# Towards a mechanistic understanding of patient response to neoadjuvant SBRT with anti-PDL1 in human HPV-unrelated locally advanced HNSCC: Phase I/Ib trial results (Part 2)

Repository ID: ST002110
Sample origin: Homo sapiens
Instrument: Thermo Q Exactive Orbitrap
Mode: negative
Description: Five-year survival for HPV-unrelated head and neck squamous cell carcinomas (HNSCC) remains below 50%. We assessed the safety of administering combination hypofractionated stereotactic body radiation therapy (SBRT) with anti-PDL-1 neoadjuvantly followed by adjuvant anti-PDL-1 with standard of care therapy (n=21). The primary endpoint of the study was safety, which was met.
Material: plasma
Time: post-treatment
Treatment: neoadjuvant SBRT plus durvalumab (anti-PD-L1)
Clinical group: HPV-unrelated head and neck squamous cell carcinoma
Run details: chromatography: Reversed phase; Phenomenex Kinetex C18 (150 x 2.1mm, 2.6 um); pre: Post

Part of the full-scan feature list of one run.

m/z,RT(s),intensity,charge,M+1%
132.899,54,2.4e4,-,-
272.083,54,1.2e4,-,-
184.976,54,6.9e3,-,-
740.709,54,2.4e4,-,-
123.030,54,8.2e3,-,-
248.934,54,1.8e4,-,-
121.998,54,1.3e4,-,-
91.029,55,1.6e5,-,-
103.002,55,3.9e4,-,-
472.887,55,2.2e4,-,-
156.920,55,1.6e4,-,-
724.714,55,1.3e4,-,-
95.979,55,1.2e4,-,-
82.016,55,1.2e4,-,-
239.016,55,1.1e4,-,-
734.697,55,1.0e4,-,-
161.011,55,9.8e3,-,-
138.909,55,9.7e3,-,-
303.952,55,1.7e4,-,-
838.844,55,9.5e3,-,-
756.676,55,7.6e3,-,-
118.931,55,6.9e3,-,-
656.727,56,4.5e4,1,17
246.976,56,1.7e4,-,-
115.002,56,1.7e4,-,-
780.727,56,9.7e3,-,-
184.937,56,9.1e3,-,-
670.721,56,1.5e5,1,13
702.732,56,9.6e4,-,-
187.006,56,7.8e4,-,-
90.970,56,5.0e4,-,-
160.892,56,4.5e4,-,-
674.737,56,4.3e4,-,-
826.772,56,4.0e4,1,24
692.704,56,3.9e4,-,-
156.894,56,3.9e4,-,-
159.893,56,3.9e4,-,-
718.728,56,3.8e4,-,-
732.721,56,2.8e4,-,-
166.896,56,2.7e4,-,-
716.748,56,2.7e4,-,-
158.892,56,2.5e4,-,-
261.942,56,2.4e4,-,-
188.905,56,2.1e4,-,-
76.968,56,1.9e4,-,-
848.753,56,1.7e4,-,-
204.944,56,1.6e4,-,-
754.704,56,1.6e4,-,-
694.701,56,1.5e4,-,-
268.959,56,1.2e4,-,-
356.099,56,1.2e4,-,-
714.685,56,1.1e4,-,-
184.863,56,1.1e4,-,-
80.024,56,1.1e4,-,-
141.066,56,8.5e3,-,-
348.001,56,8.4e3,-,-
96.976,56,8.3e3,-,-
151.039,56,6.9e3,-,-
199.097,57,1.3e4,-,-
764.732,57,1.2e4,-,-
316.922,57,1.2e4,-,-
116.948,57,1.1e4,-,-
762.690,57,1.1e4,-,-
147.066,57,1.0e4,-,-
150.947,57,8.3e3,-,-
123.030,58,6.8e3,-,-
143.034,58,5.6e3,-,-
254.997,60,9.0e3,-,-
159.030,60,1.2e4,-,-
207.942,60,8.0e3,-,-
694.766,61,9.5e4,1,14
80.000,61,4.9e4,-,-
295.807,61,4.2e4,-,-
518.856,61,2.3e4,-,-
267.073,61,2.0e4,-,-
636.760,61,1.6e4,-,-
145.014,61,8.8e3,-,-
586.783,62,1.8e5,1,13
276.799,62,1.8e5,-,-
710.737,62,8.9e4,1,14
502.861,62,7.4e4,-,-
474.866,62,4.8e4,-,-
740.759,62,4.5e4,1,25
740.675,62,4.2e4,-,-
712.688,62,3.4e4,1,32
650.710,62,3.1e4,-,-
748.738,62,2.5e4,-,-
754.773,62,1.7e4,-,-
686.688,62,1.6e4,-,-
89.013,62,1.6e4,-,-
83.000,62,1.5e4,-,-
708.750,62,1.5e4,-,-
415.829,62,1.4e4,-,-
703.734,62,1.3e4,-,-
760.692,62,1.3e4,1,60
132.019,62,1.3e4,-,-
314.964,62,1.3e4,-,-
590.754,62,1.2e4,-,-
860.708,62,1.1e4,-,-
87.027,62,1.0e4,-,-
149.060,62,9.4e3,-,-
96.044,62,8.6e3,-,-
612.762,62,1.6e5,1,15
486.865,62,1.3e5,1,10
400.865,62,8.6e4,-,-
726.742,62,6.0e4,1,23
648.739,62,4.9e4,-,-
756.736,62,4.8e4,-,-
194.891,62,3.8e4,-,-
188.009,62,3.8e4,-,-
456.855,62,3.3e4,-,-
462.842,62,3.2e4,-,-
481.886,62,2.6e4,-,-
764.702,62,2.1e4,-,-
652.742,62,2.1e4,-,-
358.953,62,2.0e4,-,-
69.016,62,1.7e4,-,-
338.769,62,9.4e3,-,-
810.707,62,8.0e3,-,-
201.025,62,1.5e5,1,10
253.809,62,1.1e5,-,-
696.715,62,1.1e5,-,-
742.721,62,8.9e4,1,15
84.008,62,8.7e4,-,-
164.038,62,5.4e4,-,-
730.699,62,4.2e4,1,27
177.967,62,3.5e4,-,-
100.932,62,2.9e4,-,-
164.894,62,2.5e4,-,-
231.937,62,1.9e4,-,-
310.775,62,1.9e4,-,-
168.998,62,1.7e4,-,-
74.992,62,1.4e4,-,-
752.681,62,1.3e4,-,-
718.699,62,1.3e4,-,-
98.043,62,1.3e4,-,-
76.002,62,1.2e4,-,-
114.030,62,1.2e4,-,-
210.900,62,1.2e4,-,-
668.720,62,1.1e4,-,-
153.066,62,1.1e4,-,-
778.717,62,1.0e4,-,-
94.970,62,1.0e4,-,-
119.033,62,9.9e3,-,-
130.013,62,8.2e3,-,-
144.019,62,7.0e3,-,-
120.019,63,4.0e4,-,-
160.934,63,2.8e4,-,-
202.949,63,1.8e4,-,-
129.018,63,1.6e4,-,-
139.014,63,1.0e4,-,-
149.034,63,7.7e3,-,-
116.042,63,6.3e3,-,-
91.029,63,2.0e5,-,-
108.019,63,8.8e4,-,-
90.008,63,7.2e4,-,-
96.008,63,6.0e4,-,-
93.008,63,5.7e4,-,-
66.008,63,4.0e4,-,-
65.997,63,3.7e4,-,-
94.003,63,3.0e4,-,-
102.987,63,2.7e4,-,-
131.035,63,1.6e4,-,-
136.014,63,1.5e4,-,-
288.778,63,1.5e4,-,-
147.030,63,1.3e4,-,-
123.030,63,1.0e4,-,-
93.027,63,9.7e3,-,-
115.990,63,6.5e3,-,-
196.842,64,1.5e5,-,-
198.839,64,8.5e4,-,-
144.998,64,8.2e4,1,13
162.967,64,4.2e4,-,-
208.960,64,4.0e4,-,-
189.006,64,3.6e4,-,-
148.949,64,2.5e4,-,-
117.003,64,2.1e4,-,-
270.975,64,2.0e4,-,-
115.002,64,1.2e4,-,-
162.933,64,1.1e4,-,-
315.924,64,9.2e3,-,-
151.061,64,8.7e3,-,-
232.998,64,8.2e3,-,-
142.025,64,8.1e3,-,-
204.919,64,7.2e3,-,-
228.964,64,2.5e4,-,-
160.938,64,2.5e4,-,-
240.981,64,2.3e4,-,-
134.972,64,2.1e4,-,-
226.965,64,2.0e4,-,-
296.953,64,1.8e4,-,-
260.941,64,1.6e4,-,-
282.936,64,1.5e4,-,-
258.994,64,1.4e4,-,-
170.960,64,1.3e4,-,-
198.970,64,1.1e4,-,-
180.965,64,9.8e3,-,-
218.959,64,9.5e3,-,-
280.976,64,8.7e3,-,-
175.963,64,8.2e3,-,-
130.982,65,1.0e5,1,10
90.970,65,4.9e4,-,-
292.945,65,4.2e4,-,-
293.943,65,2.9e4,-,-
222.976,65,2.1e4,-,-
92.926,65,1.9e4,-,-
246.977,65,1.9e4,-,-
190.954,65,1.3e4,-,-
161.011,65,1.3e4,-,-
129.018,65,1.2e4,-,-
234.983,65,1.2e4,-,-
280.920,65,1.1e4,-,-
120.953,65,1.1e4,-,-
210.958,65,1.0e4,-,-
264.943,65,9.3e3,-,-
161.979,65,9.2e3,-,-
222.955,65,9.0e3,-,-
316.967,65,9.0e3,-,-
252.925,65,8.9e3,-,-
273.010,65,8.4e3,-,-
156.998,65,8.0e3,-,-
184.937,65,7.1e3,-,-
268.959,65,6.9e3,-,-
150.947,65,2.1e4,-,-
274.957,65,1.1e4,-,-
156.920,65,9.3e3,-,-
324.946,65,8.5e3,-,-
196.943,67,1.5e4,-,-
186.953,67,1.0e4,-,-
310.931,67,8.2e3,-,-
246.007,67,2.0e4,-,-
248.924,67,9.8e3,-,-
146.045,67,8.3e3,-,-
274.972,68,5.5e4,-,-
136.931,68,5.4e4,-,-
234.975,68,4.0e4,-,-
96.019,68,1.9e4,-,-
302.952,68,1.6e4,-,-
84.019,68,1.6e4,-,-
108.936,68,1.4e4,-,-
230.982,68,1.2e4,-,-
226.927,68,1.2e4,-,-
284.990,68,1.1e4,-,-
106.927,68,1.0e4,-,-
304.950,68,7.8e3,-,-
166.899,68,7.0e3,-,-
115.989,68,6.5e3,-,-
111.044,68,6.5e3,-,-
91.029,68,1.9e5,-,-
118.965,68,1.4e5,-,-
218.006,68,2.2e4,-,-
191.107,68,2.0e4,-,-
220.960,68,1.9e4,-,-
290.935,68,1.8e4,-,-
184.976,68,1.4e4,-,-
150.953,68,1.1e4,-,-
212.932,68,1.0e4,-,-
241.084,68,9.0e3,-,-
289.937,68,8.9e3,-,-
220.995,68,8.5e3,-,-
137.054,68,8.0e3,-,-
142.965,68,7.6e3,-,-
161.947,68,6.9e3,-,-
89.924,68,6.6e3,-,-
358.923,68,6.4e3,-,-
214.948,69,3.7e4,-,-
138.928,69,1.9e4,-,-
236.971,69,1.5e4,-,-
238.953,69,1.3e4,-,-
288.936,69,1.1e4,-,-
192.958,69,1.1e4,-,-
155.960,69,1.0e4,-,-
204.991,69,8.5e3,-,-
180.921,69,8.4e3,-,-
208.939,69,8.1e3,-,-
194.923,69,7.1e3,-,-
193.107,69,6.4e3,-,-
177.077,69,6.2e3,-,-
171.956,69,5.5e3,-,-
129.018,69,1.3e4,-,-
123.038,69,7.5e3,-,-
152.938,69,6.3e3,-,-
151.039,69,5.8e3,-,-
276.919,70,2.0e4,-,-
147.963,70,1.2e4,-,-
346.961,70,7.1e3,-,-
154.946,71,6.4e3,-,-
197.042,72,8.6e3,-,-
125.054,72,6.5e3,-,-
232.008,72,6.4e3,-,-
109.003,72,2.1e4,-,-
112.014,72,1.6e4,-,-
107.995,72,1.3e4,-,-
124.998,72,7.8e3,-,-
266.835,72,6.8e3,-,-
131.035,73,1.3e4,-,-
91.029,74,1.8e5,-,-
230.012,74,1.5e5,1,9
115.002,74,1.1e4,-,-
142.025,74,8.7e3,-,-
107.925,74,7.2e3,-,-
79.016,74,7.4e3,-,-
97.003,75,4.4e4,-,-
107.011,75,1.4e4,-,-
98.011,75,9.7e3,-,-
144.019,75,6.7e3,-,-
118.003,75,2.2e4,-,-
189.966,75,9.0e3,-,-
159.030,75,8.5e3,-,-
145.014,75,6.9e3,-,-
115.014,76,2.7e4,-,-
162.967,76,2.6e4,-,-
287.045,76,1.9e4,-,-
134.972,76,1.3e4,-,-
121.003,76,9.5e3,-,-
162.030,76,7.6e3,-,-
119.034,76,6.8e3,-,-
176.046,76,6.4e3,-,-
142.995,76,6.3e3,-,-
159.040,76,6.3e3,-,-
222.884,76,5.8e3,-,-
153.066,76,5.7e3,-,-
175.963,76,5.0e3,-,-
191.946,76,5.0e3,-,-
129.018,76,1.1e4,-,-
149.060,76,6.8e3,-,-
142.040,76,5.5e3,-,-
142.019,77,6.2e3,-,-
180.921,77,5.7e3,-,-
161.947,77,5.6e3,-,-
83.049,78,1.6e5,1,7
271.080,78,7.3e4,1,14
167.031,78,2.5e4,-,-
261.051,78,1.9e4,-,-
333.050,78,1.9e4,-,-
348.001,78,1.4e4,-,-
225.074,78,1.4e4,-,-
285.095,78,1.3e4,-,-
271.068,78,1.0e4,-,-
347.066,78,6.7e3,-,-
66.016,78,5.7e3,-,-
177.077,79,4.9e3,-,-
124.014,80,5.2e4,-,-
81.033,80,1.4e4,-,-
165.836,80,6.1e3,-,-
106.003,80,6.0e3,-,-
83.995,80,5.4e3,-,-
177.040,80,4.9e3,-,-
145.049,80,5.0e4,-,-
294.030,80,1.2e4,-,-
180.066,80,1.1e4,-,-
118.013,80,8.1e3,-,-
148.918,80,6.7e3,-,-
144.044,80,6.0e3,-,-
187.061,80,5.4e3,-,-
111.044,80,5.2e3,-,-
144.029,80,5.0e3,-,-
264.943,80,5.0e3,-,-
239.077,80,4.8e3,-,-
232.059,81,2.3e4,-,-
178.050,81,8.2e3,-,-
216.853,81,7.4e3,-,-
130.013,81,5.3e3,-,-
162.055,81,4.7e3,-,-
133.014,81,6.6e3,-,-
109.998,81,5.2e3,-,-
91.029,82,1.7e5,-,-
147.044,82,2.1e4,-,-
66.016,82,4.9e3,-,-
182.045,83,7.5e3,-,-
190.050,83,6.3e3,-,-
266.834,84,8.0e3,-,-
125.023,84,6.3e3,-,-
207.077,84,6.1e3,-,-
116.971,84,5.7e3,-,-
201.112,85,4.6e4,-,-
85.998,85,1.0e4,-,-
115.002,85,7.9e3,-,-
165.041,85,7.3e3,-,-
91.029,85,1.8e5,-,-
136.890,85,1.7e5,-,-
135.893,85,5.8e4,-,-
140.985,85,4.9e4,-,-
88.987,85,3.4e4,-,-
162.967,85,3.1e4,-,-
226.830,85,2.8e4,-,-
299.802,85,2.1e4,-,-
197.807,85,1.9e4,-,-
195.810,85,1.7e4,-,-
150.888,85,1.6e4,-,-
126.018,85,1.4e4,-,-
163.839,85,1.0e4,-,-
260.941,85,8.9e3,-,-
199.097,85,8.7e3,-,-
97.028,85,7.2e3,-,-
131.983,85,7.1e3,-,-
125.054,85,7.0e3,-,-
202.025,85,6.8e3,-,-
180.965,85,6.8e3,-,-
325.818,85,6.6e3,-,-
